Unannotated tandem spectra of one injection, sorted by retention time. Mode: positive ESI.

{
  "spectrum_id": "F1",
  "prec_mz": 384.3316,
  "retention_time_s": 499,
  "mz_array": [97.065, 110.096, 121.097, 133.051, 148.047, 149.131, 186.092, 197.136, 203.154, 209.197, 338.059, 338.343, 382.303, 382.338, 384.327],
  "intensity_array": [3, 4, 3, 4, 6, 5, 4, 6, 5, 3, 6, 10, 4, 3, 100]
}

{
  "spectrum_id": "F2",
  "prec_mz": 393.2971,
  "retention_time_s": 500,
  "mz_array": [109.098, 149.022, 149.987, 167.029, 199.166, 391.197, 391.301, 393.296],
  "intensity_array": [5, 41, 6, 7, 6, 5, 5, 100]
}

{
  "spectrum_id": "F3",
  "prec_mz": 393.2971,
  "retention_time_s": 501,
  "mz_array": [109.087, 109.101, 149.021, 150.025, 156.958, 167.032, 168.032, 216.121, 216.188, 227.213, 277.267, 281.173, 282.170, 305.134, 336.315, 343.342, 361.303, 377.302, 391.173, 391.305, 393.296],
  "intensity_array": [2, 4, 32, 10, 2, 2, 2, 2, 3, 3, 2, 4, 2, 2, 3, 3, 4, 2, 3, 2, 100]
}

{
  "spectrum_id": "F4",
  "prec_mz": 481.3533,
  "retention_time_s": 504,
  "mz_array": [139.146, 150.137, 167.993, 228.214, 253.200, 255.276, 284.809, 345.217, 345.338, 405.018, 461.358, 461.394, 462.685, 465.340, 479.226, 479.300, 479.343],
  "intensity_array": [57, 91, 94, 69, 100, 69, 46, 60, 57, 77, 46, 63, 74, 51, 63, 54, 80]
}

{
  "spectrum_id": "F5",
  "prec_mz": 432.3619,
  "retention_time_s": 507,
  "mz_array": [80.979, 98.983, 99.119, 116.994, 162.067, 165.095, 178.993, 191.102, 197.007, 208.118, 211.100, 211.987, 213.001, 215.979, 216.992, 229.004, 230.976, 263.094, 267.087, 267.165, 413.335, 417.026],
  "intensity_array": [7, 100, 6, 10, 6, 7, 8, 11, 4, 5, 8, 5, 5, 5, 7, 12, 4, 5, 5, 5, 5, 4]
}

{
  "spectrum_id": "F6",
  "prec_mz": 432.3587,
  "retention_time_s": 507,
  "mz_array": [98.983, 116.994, 119.083, 131.056, 155.074, 177.098, 179.007, 182.992, 185.150, 196.975, 213.008, 229.003, 247.003, 267.178, 297.204, 325.311, 416.258, 430.282],
  "intensity_array": [100, 7, 6, 10, 10, 7, 6, 7, 5, 8, 7, 5, 5, 12, 7, 5, 5, 19]
}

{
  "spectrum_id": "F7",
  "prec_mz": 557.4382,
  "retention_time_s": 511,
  "mz_array": [86.060, 115.074, 115.109, 116.119, 117.090, 173.153, 175.130, 176.130, 181.124, 221.134, 227.200, 233.174, 240.174, 278.189, 346.293, 554.425, 555.384, 557.443],
  "intensity_array": [13, 5, 12, 4, 16, 6, 6, 5, 4, 5, 5, 6, 4, 5, 4, 5, 100, 87]
}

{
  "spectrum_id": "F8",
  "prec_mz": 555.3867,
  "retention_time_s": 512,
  "mz_array": [86.058, 87.043, 102.054, 102.075, 115.072, 117.092, 144.101, 154.100, 160.117, 179.183, 227.195, 282.269, 311.303, 321.707, 373.348, 428.320, 437.993, 524.327, 552.499, 553.402, 553.486, 555.386],
  "intensity_array": [2, 4, 3, 4, 3, 4, 7, 3, 2, 2, 2, 3, 4, 3, 3, 3, 3, 3, 3, 2, 3, 100]
}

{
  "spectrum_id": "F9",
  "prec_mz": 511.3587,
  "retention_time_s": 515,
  "mz_array": [98.981, 115.077, 128.071, 133.084, 137.105, 146.112, 176.136, 195.119, 221.137, 227.203, 231.155, 256.265, 283.265, 284.262, 325.794, 432.374, 479.980, 483.351, 508.551, 509.462, 509.555, 511.360],
  "intensity_array": [3, 3, 4, 3, 3, 5, 3, 3, 3, 3, 4, 9, 4, 3, 3, 2, 3, 3, 11, 5, 7, 100]
}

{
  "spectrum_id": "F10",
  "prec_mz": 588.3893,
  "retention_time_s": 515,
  "mz_array": [87.042, 115.112, 117.089, 175.133, 177.114, 183.175, 199.168, 221.146, 225.187, 227.200, 228.200, 245.163, 309.281, 455.943, 484.354, 558.032, 585.369, 585.428, 585.904, 586.046, 586.418, 588.383],
  "intensity_array": [7, 10, 6, 9, 8, 8, 11, 10, 6, 100, 12, 5, 9, 5, 6, 6, 6, 10, 18, 39, 13, 86]
}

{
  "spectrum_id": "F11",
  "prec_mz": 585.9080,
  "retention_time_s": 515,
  "mz_array": [89.062, 99.087, 144.098, 149.129, 157.123, 175.133, 177.111, 183.175, 199.168, 211.144, 227.200, 228.206, 235.257, 255.238, 291.216, 309.957, 358.261, 557.974, 559.027, 582.371, 583.938, 585.907],
  "intensity_array": [5, 8, 9, 5, 4, 5, 7, 4, 6, 4, 100, 7, 4, 5, 6, 5, 5, 5, 5, 4, 5, 9]
}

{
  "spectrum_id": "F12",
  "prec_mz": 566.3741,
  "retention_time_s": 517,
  "mz_array": [85.101, 89.056, 95.083, 117.051, 117.093, 133.085, 183.177, 199.130, 201.173, 203.128, 227.199, 228.204, 282.277, 283.266, 309.192, 309.324, 310.317, 327.204, 563.377, 563.895, 564.392, 566.374],
  "intensity_array": [5, 7, 7, 5, 9, 17, 12, 4, 4, 6, 82, 20, 15, 8, 5, 7, 18, 5, 8, 9, 13, 100]
}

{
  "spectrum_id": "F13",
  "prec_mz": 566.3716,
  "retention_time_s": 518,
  "mz_array": [115.079, 117.056, 117.095, 133.084, 146.091, 183.173, 199.121, 199.161, 227.199, 228.205, 233.173, 255.230, 282.282, 283.268, 300.309, 310.314, 311.290, 327.335, 345.223, 563.408, 563.891, 566.373],
  "intensity_array": [6, 6, 4, 6, 5, 5, 4, 4, 47, 11, 5, 10, 16, 5, 4, 8, 6, 6, 3, 4, 7, 100]
}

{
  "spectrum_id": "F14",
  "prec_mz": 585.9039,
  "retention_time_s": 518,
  "mz_array": [83.086, 86.059, 115.106, 117.089, 160.091, 173.117, 173.151, 186.106, 199.137, 199.172, 227.200, 228.197, 233.170, 260.189, 283.266, 283.285, 391.978, 393.976, 472.313, 558.016, 583.405, 585.905],
  "intensity_array": [15, 36, 21, 46, 13, 15, 16, 16, 13, 15, 100, 16, 18, 19, 13, 14, 15, 18, 15, 31, 19, 17]
}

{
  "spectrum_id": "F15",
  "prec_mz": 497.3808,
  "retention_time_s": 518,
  "mz_array": [87.042, 89.062, 98.984, 113.040, 116.993, 121.086, 125.134, 147.083, 171.133, 270.315, 292.184, 328.206, 329.122, 370.350, 410.269, 426.133, 466.370, 494.564, 495.293, 495.398, 495.566, 497.380],
  "intensity_array": [14, 4, 20, 5, 12, 6, 5, 7, 7, 6, 5, 6, 6, 6, 7, 5, 5, 16, 10, 4, 8, 100]
}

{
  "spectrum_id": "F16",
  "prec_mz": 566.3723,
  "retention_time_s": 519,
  "mz_array": [87.037, 95.085, 99.083, 134.090, 137.059, 183.172, 227.201, 233.172, 255.230, 282.280, 283.269, 299.305, 310.307, 311.294, 346.252, 444.971, 548.530, 551.458, 563.373, 563.892, 564.394, 566.372],
  "intensity_array": [2, 5, 3, 3, 2, 2, 17, 3, 3, 7, 5, 3, 9, 7, 3, 3, 3, 3, 4, 4, 5, 100]
}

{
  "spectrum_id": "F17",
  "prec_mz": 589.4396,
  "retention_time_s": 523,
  "mz_array": [86.058, 115.109, 117.090, 118.092, 133.082, 171.137, 175.106, 175.131, 199.169, 200.176, 227.201, 228.201, 233.171, 255.231, 283.278, 291.218, 309.323, 310.316, 558.013, 586.044, 587.408, 589.447],
  "intensity_array": [7, 24, 44, 9, 6, 28, 8, 24, 100, 7, 97, 7, 9, 41, 6, 7, 10, 7, 12, 9, 14, 8]
}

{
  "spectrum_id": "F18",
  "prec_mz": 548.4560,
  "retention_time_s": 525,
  "mz_array": [109.098, 117.092, 118.098, 133.086, 157.129, 174.136, 175.131, 199.168, 200.104, 200.179, 204.150, 223.161, 227.201, 228.203, 246.155, 282.077, 283.297, 284.185, 297.291, 311.295, 398.317, 545.306],
  "intensity_array": [11, 9, 8, 16, 10, 10, 28, 78, 14, 20, 17, 8, 100, 20, 11, 9, 9, 8, 12, 57, 9, 12]
}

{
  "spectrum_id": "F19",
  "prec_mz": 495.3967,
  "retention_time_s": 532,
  "mz_array": [97.093, 98.983, 115.071, 116.992, 123.116, 133.084, 135.084, 267.171, 285.180, 311.288, 435.350, 436.352, 453.297, 457.288, 457.344, 469.077, 479.231, 492.392, 493.546],
  "intensity_array": [5, 100, 6, 6, 5, 5, 6, 28, 9, 5, 16, 10, 4, 4, 17, 4, 5, 6, 4]
}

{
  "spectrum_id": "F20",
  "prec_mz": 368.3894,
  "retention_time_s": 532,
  "mz_array": [109.099, 175.131, 184.174, 285.013, 337.846, 349.316, 350.326, 366.369, 368.391],
  "intensity_array": [4, 5, 4, 4, 7, 7, 6, 4, 100]
}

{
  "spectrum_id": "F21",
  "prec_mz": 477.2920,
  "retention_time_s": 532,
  "mz_array": [98.983, 267.171, 365.165, 435.360, 436.364],
  "intensity_array": [100, 15, 5, 14, 5]
}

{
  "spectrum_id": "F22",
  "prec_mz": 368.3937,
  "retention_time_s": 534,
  "mz_array": [81.067, 130.081, 144.130, 169.033, 183.182, 185.204, 209.015, 314.346, 324.312, 366.373, 368.388],
  "intensity_array": [5, 10, 8, 8, 9, 6, 12, 7, 7, 16, 100]
}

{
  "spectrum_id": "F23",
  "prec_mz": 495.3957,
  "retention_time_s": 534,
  "mz_array": [98.983, 116.996, 117.054, 127.154, 205.105, 212.242, 267.176, 435.360, 457.333, 493.378, 493.553, 493.800, 495.398],
  "intensity_array": [100, 5, 6, 6, 5, 4, 18, 12, 6, 5, 12, 5, 5]
}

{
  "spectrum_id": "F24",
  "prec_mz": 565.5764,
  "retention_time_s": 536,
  "mz_array": [98.980, 117.090, 131.047, 140.074, 169.096, 175.131, 176.137, 206.160, 215.144, 282.278, 283.263, 299.305, 310.311, 311.289, 313.269, 326.843, 327.350, 526.177, 562.328, 563.351, 563.382, 565.568],
  "intensity_array": [6, 23, 9, 9, 7, 23, 6, 6, 8, 100, 16, 18, 60, 9, 7, 8, 10, 9, 18, 8, 16, 77]
}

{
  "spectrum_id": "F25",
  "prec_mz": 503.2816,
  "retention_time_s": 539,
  "mz_array": [83.048, 89.057, 135.110, 164.069, 239.232, 245.154, 261.126, 313.348, 348.178, 457.280, 500.363, 501.294, 501.351, 503.283],
  "intensity_array": [12, 9, 7, 7, 7, 6, 11, 7, 6, 10, 6, 9, 11, 100]
}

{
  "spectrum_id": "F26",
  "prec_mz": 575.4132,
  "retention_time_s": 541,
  "mz_array": [99.081, 115.078, 117.091, 122.111, 175.132, 186.124, 204.145, 215.146, 233.177, 244.167, 259.215, 259.960, 271.715, 273.181, 291.207, 298.876, 349.258, 371.234, 403.371, 572.429, 573.360, 575.416],
  "intensity_array": [23, 17, 100, 14, 66, 37, 12, 42, 18, 11, 10, 10, 8, 17, 23, 10, 10, 12, 10, 22, 34, 24]
}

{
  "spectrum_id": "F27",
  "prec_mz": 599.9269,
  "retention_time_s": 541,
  "mz_array": [81.028, 85.099, 87.045, 117.092, 173.149, 177.117, 184.140, 227.203, 228.207, 233.169, 255.227, 256.240, 257.146, 301.214, 309.276, 331.210, 469.095, 549.277, 573.783, 597.324, 597.456, 599.931],
  "intensity_array": [15, 19, 91, 29, 16, 24, 19, 72, 51, 17, 67, 35, 16, 19, 15, 18, 19, 16, 20, 18, 15, 100]
}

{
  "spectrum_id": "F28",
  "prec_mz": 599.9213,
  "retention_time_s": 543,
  "mz_array": [87.043, 117.088, 133.094, 163.147, 200.122, 216.148, 227.199, 233.172, 255.233, 283.263, 309.200, 315.225, 342.023, 377.154, 400.776, 419.814, 477.401, 557.970, 589.423, 597.430, 598.112, 599.920],
  "intensity_array": [23, 24, 13, 13, 15, 12, 31, 14, 100, 15, 12, 15, 14, 13, 15, 12, 16, 13, 12, 31, 14, 40]
}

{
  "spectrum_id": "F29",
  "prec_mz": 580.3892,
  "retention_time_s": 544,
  "mz_array": [108.059, 117.092, 118.095, 175.132, 186.122, 215.143, 227.197, 228.206, 244.159, 255.234, 273.186, 282.277, 285.295, 302.725, 343.325, 380.253, 556.396, 570.385, 577.916, 578.420, 578.762, 580.386],
  "intensity_array": [5, 16, 5, 10, 10, 11, 14, 7, 16, 17, 6, 12, 7, 6, 6, 6, 8, 7, 14, 9, 6, 100]
}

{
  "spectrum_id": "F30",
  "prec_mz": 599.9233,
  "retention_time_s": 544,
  "mz_array": [87.048, 115.112, 175.126, 183.178, 197.012, 199.777, 208.108, 227.201, 228.203, 236.149, 237.158, 255.229, 266.253, 271.256, 273.186, 283.267, 298.252, 404.951, 557.293, 597.433, 597.596, 599.917],
  "intensity_array": [12, 14, 14, 19, 24, 16, 15, 73, 30, 14, 13, 63, 21, 13, 14, 13, 12, 14, 14, 38, 14, 100]
}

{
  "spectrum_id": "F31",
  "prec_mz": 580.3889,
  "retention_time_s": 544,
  "mz_array": [81.030, 101.096, 115.075, 117.091, 175.137, 186.123, 227.203, 244.168, 255.232, 256.232, 282.279, 283.265, 296.267, 302.702, 324.283, 525.342, 577.235, 577.387, 577.419, 577.918, 578.420, 580.389],
  "intensity_array": [4, 5, 4, 16, 5, 8, 22, 4, 15, 5, 7, 5, 3, 4, 4, 4, 4, 3, 7, 14, 7, 100]
}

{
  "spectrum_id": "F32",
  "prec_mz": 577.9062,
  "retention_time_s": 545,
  "mz_array": [81.032, 117.089, 146.113, 175.132, 186.125, 206.141, 215.140, 227.201, 233.182, 244.162, 255.232, 265.177, 282.281, 293.869, 303.199, 324.297, 349.250, 434.827, 447.298, 575.383, 575.507, 577.908],
  "intensity_array": [54, 59, 14, 100, 85, 15, 19, 91, 21, 17, 62, 14, 18, 14, 15, 17, 21, 16, 16, 41, 28, 60]
}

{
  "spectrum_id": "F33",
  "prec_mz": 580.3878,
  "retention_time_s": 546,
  "mz_array": [135.100, 175.135, 176.133, 215.147, 233.174, 240.243, 244.161, 265.207, 267.172, 283.261, 296.266, 303.204, 310.318, 311.297, 312.296, 405.376, 501.610, 559.489, 562.502, 563.566, 574.887, 580.388],
  "intensity_array": [9, 11, 9, 10, 8, 7, 7, 8, 8, 11, 15, 7, 10, 7, 7, 7, 11, 11, 10, 8, 7, 100]
}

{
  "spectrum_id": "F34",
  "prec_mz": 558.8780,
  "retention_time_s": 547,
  "mz_array": [87.044, 124.040, 124.088, 165.091, 185.038, 193.190, 211.194, 226.114, 227.207, 255.230, 262.170, 264.267, 283.263, 311.295, 344.799, 465.356, 469.319, 527.502, 539.425, 555.443, 556.350, 558.874],
  "intensity_array": [12, 9, 15, 14, 15, 10, 9, 8, 19, 14, 11, 9, 12, 17, 15, 11, 11, 11, 9, 9, 14, 100]
}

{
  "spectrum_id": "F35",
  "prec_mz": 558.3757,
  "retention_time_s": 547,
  "mz_array": [87.045, 117.090, 124.088, 125.090, 130.083, 133.085, 134.084, 163.152, 203.121, 204.898, 227.208, 233.188, 255.231, 267.214, 312.954, 319.207, 554.002, 555.368, 555.419, 556.373, 556.410, 558.377],
  "intensity_array": [13, 6, 22, 7, 5, 4, 5, 5, 4, 5, 7, 6, 6, 5, 4, 7, 5, 4, 5, 10, 13, 100]
}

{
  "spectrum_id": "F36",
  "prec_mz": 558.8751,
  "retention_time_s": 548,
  "mz_array": [85.100, 87.043, 89.057, 95.087, 123.116, 124.088, 161.132, 173.112, 175.136, 176.122, 179.103, 189.112, 192.008, 203.127, 233.163, 261.173, 290.155, 310.321, 499.195, 515.326, 556.368, 558.879],
  "intensity_array": [14, 40, 16, 13, 13, 40, 13, 16, 15, 16, 14, 15, 16, 13, 12, 16, 17, 21, 14, 36, 19, 100]
}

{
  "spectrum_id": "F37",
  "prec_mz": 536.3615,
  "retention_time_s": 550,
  "mz_array": [133.087, 160.044, 198.906, 227.201, 250.968, 255.221, 256.187, 281.238, 281.300, 282.281, 283.279, 285.182, 297.063, 299.303, 301.323, 310.302, 363.188, 367.352, 391.210, 499.271, 533.389, 534.363],
  "intensity_array": [16, 9, 17, 7, 8, 8, 7, 7, 12, 100, 28, 9, 9, 30, 7, 7, 12, 9, 7, 9, 10, 9]
}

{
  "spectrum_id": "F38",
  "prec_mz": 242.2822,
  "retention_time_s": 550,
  "mz_array": [85.102, 106.949, 141.161, 172.110, 189.870, 225.151, 242.284],
  "intensity_array": [10, 2, 2, 4, 2, 2, 100]
}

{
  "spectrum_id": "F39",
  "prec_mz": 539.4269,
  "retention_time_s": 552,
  "mz_array": [87.044, 203.129, 225.047, 233.178, 251.020, 271.261, 280.265, 281.282, 282.281, 283.261, 283.284, 299.310, 300.313, 355.074, 369.268, 400.247, 406.420, 535.739, 537.257, 537.394, 537.534, 539.430],
  "intensity_array": [22, 15, 9, 7, 6, 9, 6, 10, 88, 12, 7, 8, 9, 7, 6, 6, 8, 7, 10, 8, 29, 100]
}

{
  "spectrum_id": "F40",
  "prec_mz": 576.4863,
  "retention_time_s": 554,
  "mz_array": [108.069, 109.103, 127.110, 131.074, 171.138, 175.132, 199.170, 227.199, 228.197, 244.176, 255.235, 262.229, 281.294, 282.291, 283.266, 284.267, 322.719, 573.376, 573.426, 573.460, 574.367, 576.480],
  "intensity_array": [8, 8, 7, 8, 25, 8, 23, 100, 10, 7, 26, 7, 8, 10, 14, 10, 8, 23, 6, 6, 10, 18]
}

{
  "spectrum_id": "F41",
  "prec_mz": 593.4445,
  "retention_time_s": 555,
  "mz_array": [81.070, 117.090, 118.093, 173.113, 175.131, 186.125, 203.130, 204.155, 215.147, 233.172, 234.178, 239.092, 302.705, 309.328, 310.315, 311.302, 327.334, 331.210, 590.348, 590.426, 591.377, 591.592],
  "intensity_array": [11, 100, 19, 10, 55, 45, 12, 12, 15, 29, 12, 12, 15, 10, 32, 16, 14, 13, 14, 16, 16, 11]
}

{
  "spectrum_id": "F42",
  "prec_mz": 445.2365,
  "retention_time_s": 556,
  "mz_array": [82.944, 100.074, 107.966, 109.064, 162.908, 165.091, 175.147, 209.832, 223.121, 255.222, 307.292, 315.117, 341.186, 386.312, 386.846, 399.230, 400.239, 443.050, 443.267, 443.334, 445.241],
  "intensity_array": [4, 6, 4, 7, 4, 5, 6, 6, 6, 5, 6, 7, 5, 5, 11, 13, 5, 8, 4, 38, 100]
}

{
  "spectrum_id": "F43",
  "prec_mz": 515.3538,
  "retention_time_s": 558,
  "mz_array": [84.042, 98.983, 137.059, 154.028, 171.134, 187.130, 190.901, 193.117, 227.199, 228.205, 261.162, 283.260, 341.315, 358.203, 367.793, 447.998, 476.314, 512.485, 512.515, 513.349, 513.524, 515.357],
  "intensity_array": [10, 22, 5, 8, 6, 6, 6, 6, 27, 15, 8, 15, 6, 8, 7, 6, 5, 6, 8, 10, 5, 100]
}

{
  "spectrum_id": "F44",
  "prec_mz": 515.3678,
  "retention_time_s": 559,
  "mz_array": [84.047, 98.984, 137.134, 190.909, 227.196, 228.231, 229.231, 256.268, 258.263, 270.235, 309.288, 327.203, 350.011, 435.357, 510.872, 512.375, 512.449, 512.508, 513.228, 513.351],
  "intensity_array": [13, 100, 17, 32, 16, 22, 16, 19, 19, 20, 13, 26, 11, 35, 13, 13, 12, 59, 19, 15]
}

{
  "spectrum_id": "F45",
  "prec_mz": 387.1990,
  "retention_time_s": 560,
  "mz_array": [85.106, 147.063, 168.070, 188.130, 190.901, 194.198, 207.135, 227.072, 325.330, 338.335, 341.198, 342.206, 371.243, 385.165, 385.251, 385.287, 387.202],
  "intensity_array": [13, 9, 7, 6, 9, 7, 7, 9, 5, 6, 11, 6, 8, 13, 22, 20, 100]
}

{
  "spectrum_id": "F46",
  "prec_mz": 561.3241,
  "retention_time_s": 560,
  "mz_array": [87.042, 124.088, 235.170, 237.238, 252.158, 282.276, 299.303, 310.308, 311.318, 327.340, 339.290, 344.776, 371.228, 433.390, 516.755, 537.323, 538.766, 554.329, 559.261, 559.381, 559.520, 561.325],
  "intensity_array": [7, 17, 7, 5, 5, 20, 9, 63, 10, 8, 5, 5, 8, 7, 5, 8, 5, 5, 6, 61, 6, 100]
}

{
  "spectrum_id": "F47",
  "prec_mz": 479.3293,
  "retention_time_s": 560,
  "mz_array": [98.983, 113.132, 116.990, 160.018, 177.165, 267.177, 283.171, 435.352, 436.357, 473.720, 479.329],
  "intensity_array": [100, 5, 7, 5, 4, 13, 5, 7, 8, 5, 22]
}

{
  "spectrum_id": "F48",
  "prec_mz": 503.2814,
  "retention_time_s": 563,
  "mz_array": [197.120, 232.132, 338.143, 345.271, 365.186, 437.186, 437.240, 443.337, 457.255, 457.292, 459.287, 460.342, 500.348, 501.343, 501.384, 503.283],
  "intensity_array": [7, 9, 12, 9, 5, 6, 5, 9, 7, 5, 7, 5, 5, 12, 5, 100]
}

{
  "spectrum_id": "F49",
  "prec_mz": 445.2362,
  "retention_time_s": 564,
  "mz_array": [84.045, 107.951, 125.090, 149.025, 203.148, 225.043, 226.110, 232.137, 263.201, 312.305, 343.001, 353.234, 359.027, 399.237, 400.255, 429.430, 442.829, 443.247, 443.333, 445.241],
  "intensity_array": [3, 4, 5, 5, 8, 5, 6, 6, 4, 7, 6, 9, 4, 19, 10, 8, 5, 6, 43, 100]
}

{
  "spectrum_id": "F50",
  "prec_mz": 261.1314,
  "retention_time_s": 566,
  "mz_array": [100.041, 133.979, 146.059, 181.155, 189.081, 218.127, 228.893, 230.130, 233.912, 259.287, 261.130],
  "intensity_array": [8, 5, 9, 7, 7, 6, 6, 10, 9, 10, 100]
}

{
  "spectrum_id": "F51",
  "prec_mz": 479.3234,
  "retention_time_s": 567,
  "mz_array": [87.044, 89.062, 98.983, 117.000, 124.935, 267.175, 268.153, 435.355, 436.362, 479.327],
  "intensity_array": [4, 5, 100, 4, 12, 17, 4, 14, 12, 42]
}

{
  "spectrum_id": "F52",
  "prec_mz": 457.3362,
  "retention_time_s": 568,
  "mz_array": [89.056, 111.056, 122.096, 160.032, 275.084, 283.258, 289.146, 375.355, 413.283, 420.428, 454.412, 455.188, 455.279, 457.340],
  "intensity_array": [7, 7, 9, 6, 6, 7, 5, 8, 8, 7, 11, 5, 9, 100]
}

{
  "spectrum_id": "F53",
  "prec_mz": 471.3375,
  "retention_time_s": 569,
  "mz_array": [98.978, 134.090, 151.056, 186.242, 242.283, 283.182, 283.263, 289.043, 321.163, 333.135, 372.367, 409.235, 433.301, 468.559, 469.265, 469.322, 469.545, 471.332],
  "intensity_array": [8, 10, 6, 7, 6, 9, 9, 6, 9, 7, 7, 9, 8, 10, 7, 11, 6, 100]
}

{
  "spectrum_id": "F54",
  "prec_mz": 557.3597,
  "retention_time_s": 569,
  "mz_array": [87.043, 117.090, 124.084, 157.123, 178.117, 204.130, 221.080, 223.061, 242.282, 284.293, 315.294, 371.224, 387.122, 391.357, 397.376, 515.332, 553.884, 554.362, 554.428, 554.837, 555.450, 557.368],
  "intensity_array": [66, 33, 92, 41, 36, 39, 32, 71, 33, 58, 36, 51, 34, 33, 42, 37, 45, 32, 41, 34, 72, 100]
}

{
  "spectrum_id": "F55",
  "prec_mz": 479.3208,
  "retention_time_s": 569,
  "mz_array": [85.101, 98.983, 116.995, 267.168, 435.365, 436.362, 479.322],
  "intensity_array": [7, 100, 5, 19, 7, 10, 59]
}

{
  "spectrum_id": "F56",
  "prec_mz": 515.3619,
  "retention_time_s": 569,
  "mz_array": [80.052, 84.045, 98.984, 144.104, 147.099, 161.080, 181.954, 184.885, 267.179, 299.244, 400.457, 429.289, 435.348, 436.225, 470.319, 512.473, 512.509, 513.352, 513.417, 513.521, 513.797, 515.357],
  "intensity_array": [5, 6, 37, 5, 5, 7, 4, 6, 9, 5, 4, 4, 10, 6, 4, 4, 12, 11, 5, 6, 6, 100]
}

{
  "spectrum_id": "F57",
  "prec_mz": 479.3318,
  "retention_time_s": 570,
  "mz_array": [98.984, 124.933, 267.176, 311.133, 435.349, 436.356, 477.231, 477.309],
  "intensity_array": [100, 8, 6, 7, 13, 6, 5, 5]
}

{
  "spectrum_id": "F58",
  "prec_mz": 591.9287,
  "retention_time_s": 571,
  "mz_array": [87.043, 117.091, 143.064, 168.081, 178.126, 227.199, 229.137, 255.211, 255.234, 290.150, 310.309, 373.068, 426.105, 490.257, 579.893, 580.910, 588.549, 588.891, 589.337, 589.401, 590.346, 591.922],
  "intensity_array": [57, 45, 51, 70, 47, 79, 57, 45, 87, 60, 96, 53, 60, 49, 47, 92, 92, 51, 100, 77, 70, 98]
}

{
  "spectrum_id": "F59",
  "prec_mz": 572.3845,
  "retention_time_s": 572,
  "mz_array": [83.087, 87.041, 110.069, 140.068, 193.133, 216.175, 227.204, 283.277, 343.976, 371.246, 413.227, 527.357, 569.313, 569.393, 569.469, 569.573, 570.370, 570.411, 570.441, 570.564, 570.726, 572.392],
  "intensity_array": [11, 11, 11, 8, 9, 12, 14, 15, 11, 9, 10, 9, 35, 18, 16, 32, 15, 9, 10, 10, 11, 100]
}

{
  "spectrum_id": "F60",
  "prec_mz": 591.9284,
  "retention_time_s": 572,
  "mz_array": [83.079, 87.040, 95.081, 99.083, 175.142, 199.172, 214.224, 263.148, 282.278, 283.269, 311.312, 327.340, 329.205, 332.178, 588.376, 588.552, 588.863, 589.354, 589.465, 589.528, 590.356, 591.921],
  "intensity_array": [15, 39, 15, 19, 19, 22, 36, 18, 16, 78, 61, 24, 22, 22, 33, 42, 15, 100, 16, 26, 21, 38]
}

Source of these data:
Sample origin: Homo sapiens
Mass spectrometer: maXis impact HD
Study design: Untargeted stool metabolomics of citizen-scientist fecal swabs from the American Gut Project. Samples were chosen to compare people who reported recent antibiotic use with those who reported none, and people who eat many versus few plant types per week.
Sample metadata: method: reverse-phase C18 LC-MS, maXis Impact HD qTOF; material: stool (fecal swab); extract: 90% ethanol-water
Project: American Gut Phase 1 - Metabolomics
Keywords: human, stool, fecal, metabolome
